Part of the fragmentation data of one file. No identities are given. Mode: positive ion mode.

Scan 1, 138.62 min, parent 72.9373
TOP: 72.9370
HIGH: 55.9349
MID: 45.0338,44.0503,43.0180,41.0384,40.0263
LOW: 55.9623,45.1291

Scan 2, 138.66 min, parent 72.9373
TOP: 72.9370,45.0339
HIGH: 55.9347,44.0502
MID: 44.0134,43.0173,43.0003,42.0350,41.0386
LOW: 44.0772,42.0602,41.0970

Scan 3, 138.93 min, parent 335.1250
TOP: 335.1250
HIGH: 163.1131
MID: 317.0860,242.2451,234.9649,211.1136,149.0247,85.0995
LOW: 258.9892,238.8710,163.1636,149.0745,64.9766

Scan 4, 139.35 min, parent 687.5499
TOP: 482.9816,269.2027,80.9469
HIGH: 551.1595,483.8879,483.7750,430.0674,415.9217,373.4018,357.0717
MID: 640.1705,629.3676,629.3337,619.5218,539.4578,539.2524,485.6534,483.9510,432.0798,415.8901,319.2093,304.8878

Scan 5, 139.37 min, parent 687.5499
TOP: 687.5593
MID: 654.1229,653.4637,534.1949,513.9575,429.0777,415.8700,401.4085,288.9175,209.0292,200.9489
LOW: 607.0735,552.4580,534.8691,491.8218,402.9752,390.9731,303.7786,297.8003,280.8854,200.9915,64.9746

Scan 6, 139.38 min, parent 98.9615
TOP: 80.9737
MID: 70.9418,59.0285,53.9390

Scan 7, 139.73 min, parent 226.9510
TOP: 90.9756
MID: 197.0264,167.8613,167.0179,152.9980,139.8663,97.0970,73.0341,72.9369,69.0687
LOW: 166.9620,91.0159,85.0616,82.0704,55.0535

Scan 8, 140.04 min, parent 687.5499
TOP: 687.5555
HIGH: 200.9500
MID: 655.6974,629.3079,579.2569,475.1744,416.8633,269.2147,225.7404,126.1333,74.0931,64.9765
LOW: 470.6882,342.3119,284.0410

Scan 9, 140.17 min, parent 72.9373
TOP: 72.9373,45.0339,44.0502
HIGH: 55.9341,41.0388
MID: 58.0418,56.0497,45.0457,42.0335
LOW: 44.0789

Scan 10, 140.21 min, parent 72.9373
TOP: 44.0501
HIGH: 72.9368,55.9344,45.0331
MID: 58.0395,57.0557,45.0527,44.0133,42.0344
LOW: 70.2902,45.8302

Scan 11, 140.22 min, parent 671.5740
TOP: 671.5721
MID: 303.2276
LOW: 638.2772,304.2337,145.0986,86.0954

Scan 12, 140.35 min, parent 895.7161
TOP: 895.7156
LOW: 893.1037,879.8049,834.4173,830.8846,748.7741,728.7972,662.8399,641.5029,637.5511,556.8718,488.8634,362.9184,319.2082,226.9505,74.0959

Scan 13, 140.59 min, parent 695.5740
TOP: 695.5731
MID: 327.2298
LOW: 581.7927,535.2533,369.3451,328.2314,278.0332,161.1274,135.1154,123.1212,111.1151,46.0648

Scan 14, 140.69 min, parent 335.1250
TOP: 335.1234
HIGH: 303.1360,289.1275,75.0397
MID: 315.2371,305.0287,295.1981,274.1915,213.0266,196.8784,191.1092,112.0765,71.0830
LOW: 320.7376,303.2227,289.1925,289.0038,258.9947,228.8026,75.0868

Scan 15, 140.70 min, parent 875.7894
TOP: 875.7870,602.5222,578.5220,576.5068
HIGH: 601.5159,577.5162,575.5042
MID: 858.7678,603.5272,579.5280,339.2866,313.2756,264.2396,263.2355
LOW: 859.7573,201.1129,173.0765,155.1410,95.0846,81.0676,67.0534,43.0540

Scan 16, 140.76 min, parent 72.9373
TOP: 72.9366,55.9345,44.0500
HIGH: 56.0495,45.0345,42.0341
MID: 46.3340,44.9967,43.8543,43.0178,41.0388
LOW: 57.0573,44.2735

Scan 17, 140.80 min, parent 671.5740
TOP: 671.5728
MID: 303.2272
LOW: 565.3948,525.0000,304.2279,149.1290

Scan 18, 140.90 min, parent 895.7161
TOP: 895.7142
LOW: 896.1998,896.1071,895.6003,895.5186

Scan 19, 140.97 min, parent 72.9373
TOP: 72.9372,55.9346,45.0344
MID: 58.0598,46.0655,45.0160,43.0190,41.0389
LOW: 46.0873,45.0591,41.2183,41.0264

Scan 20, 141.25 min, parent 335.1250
TOP: 335.1250
HIGH: 240.8639
MID: 303.2299,228.9034,149.0255,64.9781
LOW: 240.9208,240.8985,154.8698

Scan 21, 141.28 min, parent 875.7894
TOP: 875.7881,602.5220,578.5214,576.5054
HIGH: 601.5143,577.5159,575.5032
MID: 858.7669,603.5248,579.5249,264.2396,135.1157
LOW: 859.7516,840.7366,604.5489,602.8743,578.3312,341.3064,263.2347,245.2217,98.1065,97.1000

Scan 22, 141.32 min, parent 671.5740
TOP: 671.5717
MID: 303.2291
LOW: 635.2211,534.9911,401.0050,369.3462,304.2339,226.9485,96.0891

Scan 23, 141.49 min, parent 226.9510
TOP: 90.9768
MID: 208.1335,194.8618,167.0199,99.9343
LOW: 192.0099,189.1576,137.0143,81.0668,70.9405,69.0683

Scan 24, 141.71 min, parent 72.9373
TOP: 55.9347,45.0338
HIGH: 72.9364,43.0178,42.0340
MID: 45.0454,44.0484,44.0134,41.0385
LOW: 56.0484,52.8008

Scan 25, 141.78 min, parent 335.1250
TOP: 335.1262
HIGH: 88.9764
MID: 303.1479,256.8653,222.9252,182.8831

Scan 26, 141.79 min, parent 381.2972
TOP: 381.2935
HIGH: 64.9747
MID: 336.1485,335.0460,319.2609,233.1465,168.9375,73.0366

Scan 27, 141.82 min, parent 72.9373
TOP: 72.9371,55.9345
HIGH: 45.0339
MID: 44.0494,44.0108,41.0385
LOW: 57.0506,56.0353,55.9629,44.1579

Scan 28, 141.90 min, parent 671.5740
TOP: 671.5729
MID: 303.2296
LOW: 593.9545,523.3641,370.3542,304.2334,259.9610,227.8588,120.0894,97.1031

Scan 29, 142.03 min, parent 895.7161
TOP: 895.7137
LOW: 862.6182,840.9181,768.6626,578.1522,557.0693,385.1721,362.9173,332.8626,319.2153,259.1983,226.9504,224.8222,107.9676,100.1149

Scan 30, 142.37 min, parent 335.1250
TOP: 335.1234
MID: 303.1936,219.1759,205.0213,187.1449,89.0589
LOW: 314.9835,276.0972,219.2258,89.0949,89.0786

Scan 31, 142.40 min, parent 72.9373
TOP: 72.9377,55.9343
HIGH: 45.0340
MID: 45.0523,44.0500,44.0127,43.0309,41.0384
LOW: 42.2111,42.2023

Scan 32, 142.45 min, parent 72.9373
TOP: 72.9367,55.9349,44.0497
HIGH: 45.0330,43.0182
MID: 57.0583,46.0643,45.0153,44.3797
LOW: 57.0814,44.4001,44.0764,43.0467

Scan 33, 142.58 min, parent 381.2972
TOP: 381.2959
HIGH: 207.1355,85.0629
MID: 349.2323,346.4250,335.2346,283.1101,272.8941,272.8768,247.9253,239.2296,121.1019
LOW: 349.2000,190.9455,147.0767,121.1322,107.0965,95.0812,61.0388

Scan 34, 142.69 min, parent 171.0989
TOP: 94.9750
HIGH: 154.0651,94.9434,72.9360,58.0651
MID: 129.9523,126.9668,79.0551,73.0309,52.9542,52.9461,49.9470
LOW: 95.0192

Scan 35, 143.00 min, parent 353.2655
TOP: 353.2613
HIGH: 287.0508,285.9149,111.1149,95.0871,73.0397
MID: 322.0343,321.2367,307.0726,295.1151,274.9777,263.0688,255.1684,241.1045,207.1310,166.0901,148.9425,133.0988,89.0619,57.0681
LOW: 111.1467,90.0923

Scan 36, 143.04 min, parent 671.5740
TOP: 671.5731
MID: 303.2269
LOW: 656.9966,639.7123,639.0934,609.2844,603.0012,544.7524,512.9438,466.8723,398.8928,369.3435,304.2345,260.9593,219.2119,205.1898,201.1613

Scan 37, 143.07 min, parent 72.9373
TOP: 72.9369
HIGH: 55.9347,45.0338,44.0501,42.0337
MID: 57.0577,56.0501,44.2635,43.0180
LOW: 56.0739,44.2799,43.0541,42.0601

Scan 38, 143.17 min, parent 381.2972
TOP: 381.2950
HIGH: 128.0312,117.0685
MID: 319.1786,312.9229,308.8765,222.9312,209.0691,176.9208,158.8865,90.9726,75.0453,60.0442
LOW: 359.8596

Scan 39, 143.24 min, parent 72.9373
TOP: 44.0495
HIGH: 72.9374,55.9340,45.0341
MID: 56.0501,43.0178,42.0332,41.0396
LOW: 58.0571,56.1263,56.0952,46.6272,44.0824,42.7459

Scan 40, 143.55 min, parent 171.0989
TOP: 117.0707,97.9387,53.9390
HIGH: 129.0701,97.9930,94.9737
MID: 127.0549,117.1084,97.9749,84.9494,69.0682,57.9332

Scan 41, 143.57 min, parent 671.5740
TOP: 671.5721
MID: 303.2271
LOW: 666.8625,638.9393,611.3094,607.7369,553.2269,535.9069,535.7795,519.6943,467.8566,399.8899

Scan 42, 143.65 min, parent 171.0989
TOP: 97.9372
HIGH: 128.9470,98.9603,96.9367,93.9696,84.9568,57.9344
MID: 110.9712,86.9563,67.9357
LOW: 128.9911,127.0507,96.9785,94.0094

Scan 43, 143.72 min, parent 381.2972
TOP: 381.2961
HIGH: 209.0548,90.9763
MID: 307.2250,283.9198,203.1797,177.0916,167.0603,102.1285,73.0397
LOW: 194.0455,121.0634,91.0026

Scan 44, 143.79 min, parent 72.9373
TOP: 72.9373,55.9344
HIGH: 45.0340
MID: 58.0421,56.9662,45.0524,44.0503,44.0122,43.0186,42.0344,41.0380
LOW: 56.2128,42.2383

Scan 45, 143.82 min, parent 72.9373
TOP: 72.9367,55.9340
HIGH: 45.0530,45.0337
MID: 42.0350
LOW: 45.8397,44.2364

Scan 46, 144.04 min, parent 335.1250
TOP: 335.1227
MID: 317.1509,303.2309,226.8941,203.1779,201.0970,149.0742,91.0511,90.9761,47.0683,46.0667
LOW: 289.0047,243.0017,210.8846,177.1309,74.0928

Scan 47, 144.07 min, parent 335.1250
TOP: 335.1266
HIGH: 247.1689,238.9294,216.1363
MID: 303.1948,278.1667,201.0985,186.9101,157.9805,97.0673,88.9772

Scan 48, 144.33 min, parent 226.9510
TOP: 90.9765
HIGH: 167.0198
MID: 152.0168,139.0524,69.0691
LOW: 197.0274,181.1057,165.0065,91.9308,87.9376,81.0697,71.0859,55.0560,46.9861

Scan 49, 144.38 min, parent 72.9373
TOP: 72.9378,55.9343
HIGH: 45.0341,44.0493
MID: 56.0493,44.9978,43.3854,43.0185,41.0390
LOW: 46.0640

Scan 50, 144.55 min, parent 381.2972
TOP: 381.2922,64.9781
HIGH: 201.9285
MID: 250.9457,134.9996,121.0640
LOW: 337.2430,221.1454,65.0138

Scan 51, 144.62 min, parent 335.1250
TOP: 335.1242
HIGH: 64.9778
MID: 303.1495,277.1091,267.0227,256.8618,149.0230,140.8704,90.9738
LOW: 279.0606,189.1670,149.0555

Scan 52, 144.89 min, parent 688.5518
TOP: 416.8540,398.0229,383.2698
HIGH: 658.7717,593.6780,573.4871,552.8156,471.1747,226.9438,184.0707
MID: 621.7213,596.6740,474.9904,437.1960
LOW: 416.9526

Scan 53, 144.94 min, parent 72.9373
TOP: 55.9346,44.0503
HIGH: 72.9370
MID: 45.0343,41.0379
LOW: 71.0569,70.0651,55.7989,45.3515,42.3966

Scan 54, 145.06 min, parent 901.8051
TOP: 901.8055,602.5213
HIGH: 604.5357,603.5302,601.5161
MID: 884.7738,77.0989,71.0862
LOW: 867.7555,795.1367,788.7980,686.6062,647.8773,605.5723,605.5424,544.3970,484.8586,263.2312,227.9553,226.9487,217.1557,81.0689

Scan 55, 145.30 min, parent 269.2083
TOP: 170.1861,73.0380,55.0540
HIGH: 269.2075,209.1165,167.8602,132.8812,71.0838,64.9766
MID: 191.0618,151.1494,151.0809,97.0621,95.0476,61.0392
LOW: 209.1598,167.9044,135.1169,132.9168,107.0835

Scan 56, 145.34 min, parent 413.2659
TOP: 413.2625,301.1410
MID: 367.7991,351.7886,278.8139,273.0264,203.8096,192.0250,189.0160,153.1488,117.9593,46.0654
LOW: 368.3483,353.8230,337.8302,334.9521,280.2787,273.9664,267.1060,233.0578,220.7582,152.0570

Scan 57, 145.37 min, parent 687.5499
TOP: 685.5577,672.3110,493.0415,398.8845,73.0478
HIGH: 560.9918,551.7483,432.0980,431.1611,416.8735,415.8543,319.1886,246.1750
MID: 625.0823,619.2518,560.8327,550.9897,431.0879,426.1346,371.1021,348.3510,278.9118

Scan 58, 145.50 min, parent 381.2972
TOP: 381.2954
HIGH: 90.9749
MID: 349.2249,349.1636,314.1514,291.1231,235.9108,221.1087,204.0617,177.0511,134.9981,57.0687
LOW: 291.1710,270.7952,258.7971,233.0404,225.9391,91.0028

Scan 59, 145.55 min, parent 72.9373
TOP: 72.9372
HIGH: 55.9346,45.0338
MID: 45.0523,44.0500,43.0183
LOW: 58.1618,57.0452,44.0127,41.0510,41.0377

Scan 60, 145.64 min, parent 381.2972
TOP: 381.2950
HIGH: 151.0338,90.9761
MID: 349.2267,346.8904,336.2492,289.8386,266.9229,159.1144
LOW: 159.1421,45.0299

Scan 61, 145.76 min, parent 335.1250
TOP: 335.1267
MID: 260.9459,260.1158,201.8441,174.1376,136.9757,133.9398,99.0775
LOW: 260.1723,235.0568,123.1154

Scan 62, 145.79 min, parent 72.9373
TOP: 72.9367,55.9346
HIGH: 45.0331,41.0382
MID: 58.0513,44.9986,44.0496,44.0135
LOW: 45.1926,45.0661,44.1117

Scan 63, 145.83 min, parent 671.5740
TOP: 671.5728
MID: 303.2277
LOW: 370.3535,369.3520,123.0405,83.0839

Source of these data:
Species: Homo sapiens
Instrument: 6545 Q-TOF LC/MS
Title: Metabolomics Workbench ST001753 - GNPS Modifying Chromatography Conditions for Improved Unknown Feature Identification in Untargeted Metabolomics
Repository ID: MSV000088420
